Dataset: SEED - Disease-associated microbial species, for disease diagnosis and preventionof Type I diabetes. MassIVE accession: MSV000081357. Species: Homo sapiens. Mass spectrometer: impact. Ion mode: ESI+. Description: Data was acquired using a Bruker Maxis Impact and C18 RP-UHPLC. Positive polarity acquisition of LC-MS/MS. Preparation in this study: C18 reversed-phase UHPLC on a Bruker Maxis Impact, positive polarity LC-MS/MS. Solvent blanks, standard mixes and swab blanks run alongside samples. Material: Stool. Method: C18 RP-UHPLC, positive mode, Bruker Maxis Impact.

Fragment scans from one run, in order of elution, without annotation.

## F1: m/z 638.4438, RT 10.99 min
m/z (Th):
117.0930 158.9670 175.1358 186.1277 226.9559 313.2073 351.2323 351.7362 371.2483 380.2546 380.7549 389.2588 409.2743 409.7795 429.2893 438.2984 438.7989 447.3018 467.3186 467.8196 496.3397 496.8415 505.3457 525.3619 554.3836 563.3885 583.4082 638.4409
relative abundance:
31.74 22.39 23.50 23.82 36.60 22.66 23.14 19.12 28.34 65.28 22.96 51.17 88.43 31.35 18.98 91.46 37.50 63.87 77.93 36.01 45.17 24.28 32.08 27.29 19.17 20.19 18.49 100.00

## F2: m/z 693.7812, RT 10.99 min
m/z (Th):
216.9268 226.9543 648.1218 648.3686 648.4565 648.7912 649.1233 649.4623 673.9683 674.2176 674.4669 674.7178 690.8054 691.1470 691.4785 691.8109 691.9781 692.1474 692.2247
relative abundance:
5.15 7.02 89.11 3.02 100.00 62.01 23.83 14.06 9.42 13.13 11.55 4.93 3.14 3.66 30.59 37.72 5.97 25.51 9.01

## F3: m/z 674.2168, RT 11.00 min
m/z (Th):
648.1219 648.4564 648.7912 649.1254 649.4604 649.7947 674.2184
relative abundance:
68.02 100.00 60.50 27.86 10.31 3.08 5.69

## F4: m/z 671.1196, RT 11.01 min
m/z (Th):
648.1216 648.4564 648.7905 649.1249 649.4587
relative abundance:
88.28 100.00 66.36 30.44 10.54

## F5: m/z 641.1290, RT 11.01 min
m/z (Th):
117.0921 175.1364 186.1283 313.2043 331.2137 351.2331 371.2487 380.2535 380.7546 389.2578 409.2758 409.7774 438.2973 438.7991 447.3018 467.3199 467.8223 496.3406 496.8409 505.3446 525.3624 525.8628 554.3854 563.3866 621.4304 638.1078 638.4418 638.7739
relative abundance:
34.30 29.22 19.97 31.79 28.32 42.16 31.45 69.97 25.61 69.38 95.56 34.18 100.00 37.82 78.27 64.40 35.52 63.96 27.34 36.55 35.33 23.78 23.32 24.41 27.88 46.19 63.43 30.20

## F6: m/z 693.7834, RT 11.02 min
m/z (Th):
158.9663 216.9266 226.9547 648.1224 648.4568 648.7903 649.1245 649.4596 649.7886 667.4689 668.1430 673.9695 674.2192 674.4716 674.7160 674.9661 691.1382 691.4788 691.5742 691.8115 691.9764 692.1471 692.2257
relative abundance:
3.63 5.76 10.31 87.45 100.00 62.21 28.44 6.56 3.65 3.36 4.04 7.79 12.85 9.94 6.29 3.74 4.06 43.04 3.25 51.27 5.08 32.15 8.22

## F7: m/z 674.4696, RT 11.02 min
m/z (Th):
648.1213 648.4559 648.7906 649.1249 649.4583 649.7936 674.4707
relative abundance:
44.02 100.00 81.79 36.04 13.20 3.56 6.14

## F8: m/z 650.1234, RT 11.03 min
m/z (Th):
648.1210 648.4553
relative abundance:
93.31 100.00

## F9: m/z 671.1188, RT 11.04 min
m/z (Th):
648.1218 648.4555 648.7905 649.1249 649.4606 649.7926 667.4697 667.8017 668.1384
relative abundance:
88.38 100.00 66.89 31.62 11.12 3.57 4.31 6.77 4.72

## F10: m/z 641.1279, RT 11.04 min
m/z (Th):
117.0928 157.1059 175.1362 186.1269 313.2040 331.2154 342.2272 351.2313 371.2475 380.2543 380.7561 389.2582 409.2749 409.7779 438.2963 438.7981 447.3019 467.3169 467.8191 496.3383 496.8408 505.3441 525.3633 525.8615 563.3859 621.4304 638.4446 638.7755
relative abundance:
51.07 22.66 39.58 24.68 39.75 29.69 25.81 41.75 37.26 71.24 29.30 84.67 95.75 41.33 100.00 62.40 98.14 74.27 51.17 60.35 34.38 51.81 44.48 23.49 36.67 33.06 41.31 22.57

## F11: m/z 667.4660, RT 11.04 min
m/z (Th):
648.1210 648.4553 648.7905 649.1257 649.4595 667.4686
relative abundance:
99.37 100.00 55.18 23.95 6.42 13.81

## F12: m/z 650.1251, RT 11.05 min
m/z (Th):
648.1207 648.4552
relative abundance:
92.14 100.00

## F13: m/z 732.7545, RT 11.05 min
m/z (Th):
158.9679 226.9563 265.9656 648.1250 648.4514 648.7912 695.9757 696.2279 696.4873 696.7325 696.9822 711.8391 718.2412 718.4963 718.7422 719.6820 719.8880 721.4998 721.7427 728.9977 729.0948 729.2548 729.5045 729.7544 730.0005 730.8450 731.1776 732.7585
relative abundance:
4.44 9.75 2.97 4.87 5.83 4.16 3.99 8.22 4.03 5.06 2.82 5.53 4.93 6.37 3.62 3.38 3.19 3.75 3.60 5.75 3.10 10.94 16.05 5.69 3.96 9.84 16.39 100.00

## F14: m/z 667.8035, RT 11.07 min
m/z (Th):
648.1208 648.4543 648.7890 649.1240 649.4578 667.8035
relative abundance:
100.00 88.82 50.20 21.42 5.08 27.51

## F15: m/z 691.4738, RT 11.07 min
m/z (Th):
216.9256 226.9545 648.1218 648.4548 648.7904 649.1237 649.4615 649.7884 666.7978 667.1237 667.4667 667.8020 668.1364 668.4679 668.8012 673.9647 674.2164 674.4675 674.7194 674.9713 688.5418 689.5745 691.4740
relative abundance:
7.35 11.03 97.46 100.00 78.42 24.96 9.03 3.33 8.20 10.75 38.67 45.07 20.29 6.82 4.70 12.60 14.98 11.63 7.45 3.82 3.32 3.33 66.55

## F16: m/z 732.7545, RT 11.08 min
m/z (Th):
226.9555 265.9694 648.1180 648.4623 695.9756 696.2225 696.4803 696.7344 711.4878 717.9910 718.2280 718.4901 719.4838 721.4951 721.7500 728.8978 729.0009 729.0930 729.2524 729.4967 729.6969 729.7490 730.0095 730.2546 730.5048 730.8403 731.1752 732.7555
relative abundance:
8.62 2.85 4.46 4.47 2.61 4.28 4.35 3.12 3.03 2.62 4.38 3.30 2.49 4.15 3.33 2.59 5.23 3.20 10.30 10.39 2.48 2.82 6.13 2.80 3.85 8.16 8.95 100.00

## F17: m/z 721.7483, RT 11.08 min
m/z (Th):
158.9665 226.9549 243.9441 648.1252 648.4514 648.7894 667.4709 684.9766 685.2260 685.4718 685.7271 696.8085 706.9847 707.2411 707.4871 707.7372 711.0829 717.9984 718.2477 718.4958 718.5892 718.7452 718.9891 719.4913 719.6846 719.8915 720.0830 721.7476
relative abundance:
8.49 17.03 8.27 9.47 5.72 5.53 5.66 7.24 15.00 5.88 3.76 3.48 10.73 15.19 19.98 9.28 4.68 13.07 19.59 31.46 4.95 20.58 9.47 13.77 11.98 14.48 10.32 100.00

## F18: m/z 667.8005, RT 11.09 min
m/z (Th):
648.1205 648.4553 648.7898 649.1244 649.4585 665.5835 667.8021
relative abundance:
100.00 97.95 51.27 22.00 6.36 3.62 69.29

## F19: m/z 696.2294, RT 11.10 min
m/z (Th):
216.9261 218.9232 226.9555 648.1216 648.4539 648.7894 649.1251 649.4587 692.4800 692.8136 693.4944 696.2315
relative abundance:
3.08 3.80 10.80 75.68 100.00 68.95 28.32 12.27 5.15 4.50 4.71 58.40

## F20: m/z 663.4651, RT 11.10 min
m/z (Th):
117.0926 226.9563 409.2736 438.2961 438.7980 447.3015 463.3581 467.3181 496.3377 525.3514 648.1231 648.4520 648.7888 660.4775 661.4135 661.4587 663.4628
relative abundance:
6.17 6.82 7.96 11.47 8.51 11.35 6.35 7.17 9.60 6.12 18.70 15.19 8.58 11.09 10.21 10.71 100.00

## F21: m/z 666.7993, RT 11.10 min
m/z (Th):
648.1206 648.4548 648.7892 649.1223 663.2081 663.4647 663.7111 663.9645 664.4749 666.7957
relative abundance:
100.00 92.14 45.21 14.44 9.51 15.43 7.43 5.37 4.25 25.85

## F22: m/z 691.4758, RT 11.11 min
m/z (Th):
216.9259 226.9555 419.2632 648.1216 648.4543 648.7914 649.1204 649.4561 666.7992 667.0745 667.1336 667.4683 667.7369 667.8030 668.1362 668.4680 668.8104 673.9666 674.2209 674.4672 674.7233 691.4754
relative abundance:
5.47 8.59 3.27 58.35 63.13 45.83 18.37 4.89 9.89 3.30 17.43 86.23 4.09 100.00 49.19 19.01 4.82 12.54 18.49 13.55 8.12 45.00

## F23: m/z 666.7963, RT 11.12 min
m/z (Th):
648.1207 648.4550 648.7894 649.1256 649.4579 663.2076 663.4655 663.7106 663.9605 664.4727 666.7953
relative abundance:
100.00 98.19 40.62 16.04 3.05 15.92 16.76 9.94 3.39 5.97 39.48

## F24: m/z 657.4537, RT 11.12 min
m/z (Th):
313.2015 317.1764 318.1801 380.2498 389.2653 409.2699 438.3016 447.3004 467.3161 467.8220 496.3405 505.3497 525.3661 642.1183 642.4531 642.7871 643.1285 653.7779 654.1206 654.4399 654.5424 655.0456 655.2390 655.4484 655.5396 655.6439 655.8503 657.4532
relative abundance:
2.73 13.81 3.40 3.21 2.59 4.06 5.41 2.77 4.73 2.54 3.39 2.54 2.36 6.10 5.21 2.45 2.59 3.23 3.14 3.39 5.97 2.55 5.57 9.41 4.73 3.60 2.59 100.00

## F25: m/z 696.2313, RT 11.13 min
m/z (Th):
158.9675 216.9245 226.9540 648.1209 648.4557 648.7880 649.1273 649.4551 663.4602 667.4708 667.7988 672.1274 672.4636 680.7307 685.2216 692.4799 692.7432 692.8162 693.1528 693.2681 693.4899 693.6626 696.2319
relative abundance:
3.62 5.35 12.07 80.32 100.00 51.95 25.59 9.38 3.58 4.32 4.59 3.67 3.05 3.50 3.48 11.82 3.03 6.19 3.24 8.15 4.76 3.96 86.96

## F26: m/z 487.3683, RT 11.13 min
m/z (Th):
80.9489 90.9790 158.9665 216.9248 226.9562 485.3584 487.3692
relative abundance:
2.89 8.61 5.94 4.11 5.22 2.97 100.00

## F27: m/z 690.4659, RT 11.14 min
m/z (Th):
216.9257 226.9545 648.1223 648.4520 648.7909 649.1263 666.7978 667.1281 667.4677 667.8032 668.1365 668.4691 668.8041 669.1310 673.9673 674.2205 674.4675 674.7221 674.9767 688.4785 688.7318
relative abundance:
3.87 6.06 29.71 29.30 16.19 6.74 12.57 10.24 100.00 99.37 66.94 36.23 10.11 4.02 11.35 15.62 15.05 6.02 4.30 3.50 3.91

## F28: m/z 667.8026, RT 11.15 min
m/z (Th):
380.2519 409.2719 438.2950 447.3011 648.1200 648.4554 648.7888 649.1243 649.4559 664.4767 665.5813 666.2194 667.8025
relative abundance:
0.53 0.55 0.80 0.68 16.96 14.50 7.57 2.91 1.05 0.59 1.57 0.81 100.00

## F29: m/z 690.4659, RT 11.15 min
m/z (Th):
226.9552 648.1223 648.4547 648.7881 666.7979 667.1279 667.4672 667.8031 668.1375 668.4730 668.8055 669.1459 673.9640 674.2132 674.4670 674.7217
relative abundance:
4.76 17.75 11.29 5.11 10.31 9.92 87.16 100.00 67.58 36.72 10.66 4.37 8.01 9.01 6.71 5.50

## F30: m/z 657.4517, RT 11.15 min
m/z (Th):
115.0777 117.0912 157.1220 175.1369 313.2043 317.1765 322.2121 371.2487 380.2514 389.2575 409.2732 410.2808 438.2993 438.8061 447.3022 467.3141 467.8208 496.3394 505.3364 525.3625 621.4238 642.4496 654.5402 655.0402 655.4448 655.5414 655.8503 657.4527
relative abundance:
2.78 5.98 2.73 3.53 3.08 8.48 2.78 3.02 8.55 7.36 13.42 2.90 9.94 2.97 7.19 8.78 4.04 8.35 3.33 3.08 3.05 4.92 8.06 3.45 7.67 4.87 5.62 100.00

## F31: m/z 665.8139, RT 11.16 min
m/z (Th):
226.9546 380.2533 389.2547 409.2762 438.2948 447.2989 467.3160 621.4285 648.1200 648.4539 648.7908 662.5952 662.9592 663.2091 663.4646 663.5423 663.7134 663.9638 664.0471 664.2190
relative abundance:
8.78 8.75 9.00 8.14 9.74 8.54 7.55 9.08 69.48 59.81 21.00 9.77 59.57 100.00 92.19 9.96 35.38 27.86 8.33 10.53

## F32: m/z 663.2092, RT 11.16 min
m/z (Th):
117.0926 175.1340 186.1261 313.2039 351.2295 380.2529 389.2577 409.2713 409.7741 438.2933 438.7968 447.3018 467.3172 467.8224 496.3394 496.8402 505.3430 525.3595 525.8635 554.3779 563.3847 621.4304 661.4565 663.2113
relative abundance:
10.44 8.96 9.03 9.13 11.10 12.74 21.83 28.66 12.78 22.44 11.77 21.11 26.41 14.02 18.28 11.46 18.56 19.18 11.45 9.01 11.49 15.30 9.31 100.00

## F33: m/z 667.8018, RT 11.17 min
m/z (Th):
409.2751 447.3009 648.1201 648.4547 648.7905 649.1263 665.5839 667.8022
relative abundance:
0.57 0.62 4.78 4.39 2.18 0.93 0.79 100.00

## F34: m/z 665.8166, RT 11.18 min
m/z (Th):
389.2549 409.2755 409.7765 438.2925 438.7979 447.3004 467.3194 467.8212 496.3428 505.3429 563.3830 621.4301 648.1187 648.4540 648.7911 662.5992 662.9590 663.2110 663.4625 663.5373 663.5950 663.7122 663.9612 664.0483 664.2176
relative abundance:
10.38 14.07 7.23 11.88 9.35 13.50 9.63 8.43 10.57 7.54 8.62 10.60 52.98 34.62 12.28 10.35 69.09 100.00 95.26 13.54 8.90 47.56 21.29 9.68 14.93

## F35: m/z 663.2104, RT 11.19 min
m/z (Th):
117.0928 175.1366 313.2059 331.2138 342.2264 351.2296 371.2463 380.2536 380.7553 389.2566 409.2746 409.7761 438.2967 438.7976 447.3008 467.3195 467.8194 496.3406 496.8418 505.3443 525.3643 525.8610 554.3845 563.3853 621.4272 661.4648 663.2097
relative abundance:
14.32 13.54 12.63 11.92 12.44 16.38 11.61 37.18 11.54 29.73 45.76 18.06 40.36 18.73 33.45 43.17 20.29 32.48 15.22 25.64 24.11 15.72 13.94 18.44 17.32 11.54 100.00

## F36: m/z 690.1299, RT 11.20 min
m/z (Th):
667.1312 667.4673 667.8020 668.1360 668.4705 668.8055 674.2168
relative abundance:
3.09 76.95 100.00 64.21 29.35 9.54 4.00

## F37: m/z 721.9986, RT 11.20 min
m/z (Th):
226.9525 419.2614 420.2592 667.4694 667.8039 668.1363 668.4660 668.8038 675.5049 676.5081 677.5059 684.9793 685.2200 685.4587 710.4867 710.7392 710.8771 711.0853 711.2782 718.4918 718.7312 719.4808 719.6851 719.8845 720.0903 720.2912 720.4844 721.9988
relative abundance:
6.23 8.15 4.78 45.22 48.31 24.28 13.62 5.34 68.64 25.62 9.05 6.25 7.44 4.91 7.17 7.64 6.03 7.21 6.28 8.14 4.91 13.51 18.00 22.56 12.84 8.40 6.81 100.00

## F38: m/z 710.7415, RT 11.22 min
m/z (Th):
365.1413 366.1465 367.1498 667.4665 667.7085 667.8040 668.1348 668.4717 668.8033 669.1412 673.9590 674.2193 674.4655 691.8063 692.1345 695.9780 696.2325 696.4805 696.7287 702.0747 706.9860 707.2397 707.4943 707.7372 708.5035 710.7419
relative abundance:
45.83 17.86 3.36 91.55 3.73 100.00 58.50 24.98 11.30 3.11 4.89 8.48 5.36 3.59 3.66 11.02 12.45 6.99 4.38 4.01 3.30 18.37 39.53 11.94 10.30 88.62

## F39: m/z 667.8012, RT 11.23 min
m/z (Th):
648.1194 667.8011
relative abundance:
0.55 100.00

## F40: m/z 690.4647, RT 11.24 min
m/z (Th):
667.4675 667.8018 668.1367 668.4708 668.8043 669.1375
relative abundance:
92.68 100.00 68.46 32.50 13.27 3.93

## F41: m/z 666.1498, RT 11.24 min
m/z (Th):
380.2514 389.2560 409.2758 438.2949 438.7986 447.3008 467.3148 467.8195 496.3385 505.3403 554.3820 563.3843 621.4271 648.1220 648.4505 662.9561 663.2079 663.4628 663.7094 663.9623 664.4568
relative abundance:
11.61 19.20 15.62 19.25 10.88 23.73 17.83 13.24 13.66 17.46 11.87 15.84 20.37 12.84 14.48 57.47 100.00 91.75 48.17 23.60 16.14

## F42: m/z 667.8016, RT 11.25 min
m/z (Th):
666.7917 667.1293 667.4662 667.6675 667.8007 668.1353
relative abundance:
1.09 1.31 90.82 0.62 100.00 67.19

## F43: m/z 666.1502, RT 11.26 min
m/z (Th):
380.2520 389.2576 409.2752 409.7753 438.2942 438.7927 447.2975 467.3174 467.8178 496.3393 505.3424 525.3559 554.3797 563.3840 621.4271 662.9565 663.2084 663.4629 663.5297 663.7090 663.9570 664.2079 664.4737
relative abundance:
11.54 21.48 20.95 9.34 21.25 10.48 25.44 19.01 12.38 14.00 17.82 13.48 9.95 15.88 21.33 53.81 100.00 79.20 10.31 43.63 23.60 10.58 14.32

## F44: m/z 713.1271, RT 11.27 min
m/z (Th):
667.4672 667.8016 668.1362 668.4682 668.8058 669.1368 699.4850 699.7376 702.0694 709.9946 710.2518 710.4891 710.7405 710.8248 710.9905 711.0854 711.1572 711.2415 711.4238 711.4911 711.5892
relative abundance:
100.00 91.21 60.60 26.10 9.08 3.88 4.10 4.10 3.69 4.31 3.45 48.44 75.83 34.72 54.79 12.27 39.23 34.13 4.28 42.55 3.14

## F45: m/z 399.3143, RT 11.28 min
m/z (Th):
129.9882 396.4622 397.3017 399.3149
relative abundance:
5.14 2.89 3.69 100.00

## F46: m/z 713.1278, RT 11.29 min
m/z (Th):
667.4675 667.8014 668.1357 668.4713 668.8036 699.4807 699.7360 699.9877 702.2753 709.7514 709.9833 710.1514 710.4911 710.6106 710.7408 710.8226 710.9913 711.0809 711.1575 711.2419 711.4905 711.5791
relative abundance:
92.53 100.00 65.38 30.42 11.22 5.13 5.36 4.53 3.70 3.17 3.23 3.94 46.24 3.10 66.75 33.45 63.18 10.47 45.02 30.83 43.26 4.35

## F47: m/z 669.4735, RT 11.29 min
m/z (Th):
667.4660 667.8005
relative abundance:
88.28 100.00

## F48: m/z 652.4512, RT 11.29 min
m/z (Th):
108.0869 226.9538 337.1101 338.1133 648.4546 648.7894 649.1229 649.4600 652.4521
relative abundance:
3.24 4.15 100.00 17.58 4.49 16.65 14.70 9.18 26.88

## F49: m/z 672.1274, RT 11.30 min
m/z (Th):
667.8016 668.1353 668.4698 668.8036 669.1391 669.4738
relative abundance:
5.66 19.98 100.00 68.70 28.76 6.84

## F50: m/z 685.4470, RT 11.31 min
m/z (Th):
667.4668 667.8017 668.1365 668.4701 685.4470
relative abundance:
60.69 56.15 26.34 5.17 100.00

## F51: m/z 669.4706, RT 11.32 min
m/z (Th):
667.4664 667.8008
relative abundance:
87.50 100.00
